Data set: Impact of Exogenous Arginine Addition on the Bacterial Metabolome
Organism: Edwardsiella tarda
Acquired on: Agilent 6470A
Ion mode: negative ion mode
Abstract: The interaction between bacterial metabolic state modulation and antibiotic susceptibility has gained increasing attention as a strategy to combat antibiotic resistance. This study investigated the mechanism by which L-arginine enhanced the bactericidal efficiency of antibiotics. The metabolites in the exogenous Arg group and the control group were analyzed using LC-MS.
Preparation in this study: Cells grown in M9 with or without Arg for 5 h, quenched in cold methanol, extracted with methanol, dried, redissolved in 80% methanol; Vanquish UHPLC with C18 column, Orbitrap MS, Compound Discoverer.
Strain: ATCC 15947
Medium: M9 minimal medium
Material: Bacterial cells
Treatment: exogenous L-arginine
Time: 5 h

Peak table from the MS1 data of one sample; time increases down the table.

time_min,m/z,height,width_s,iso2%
10.13,435.443,5.3e5,5,-
10.13,490.050,5.0e5,4,-
10.13,696.272,3.4e6,5,10
10.13,986.631,2.4e6,4,-
10.13,1007.610,1.2e6,4,-
10.13,550.268,1.2e6,5,-
10.14,649.277,1.2e6,20,-
10.14,508.293,1.0e6,10,-
10.14,900.236,5.3e5,4,-
10.15,432.552,3.0e6,4,-
10.15,435.207,1.7e6,6,-
10.15,832.247,8.3e5,6,-
10.16,115.942,7.9e5,3,-
10.16,574.312,6.1e5,4,-
10.19,492.273,3.0e6,15,-
10.19,112.962,8.5e5,27,-
10.19,325.238,4.7e5,5,-
10.21,548.297,2.3e6,4,-
10.21,118.925,1.1e6,2,-
10.21,283.264,6.3e5,6,-
10.22,115.923,9.0e5,8,-
10.22,113.008,7.8e5,12,-
10.22,130.948,5.2e5,17,-
10.22,616.286,5.0e5,6,-
10.23,108.816,1.9e6,2,-
10.23,130.948,6.2e5,5,-
10.24,470.879,4.9e5,12,-
10.25,112.988,9.9e5,8,-
10.25,402.894,7.8e5,10,-
10.25,578.868,6.4e5,14,-
10.25,557.210,4.6e5,11,-
10.26,184.915,5.1e5,12,-
10.27,627.214,2.3e6,5,-
10.27,480.273,1.7e6,6,-
10.27,695.203,1.1e6,5,-
10.27,130.917,7.6e5,9,-
10.27,115.897,7.4e5,7,-
10.27,763.189,6.2e5,6,-
10.27,116.905,4.9e5,6,-
10.27,481.211,4.8e5,5,-
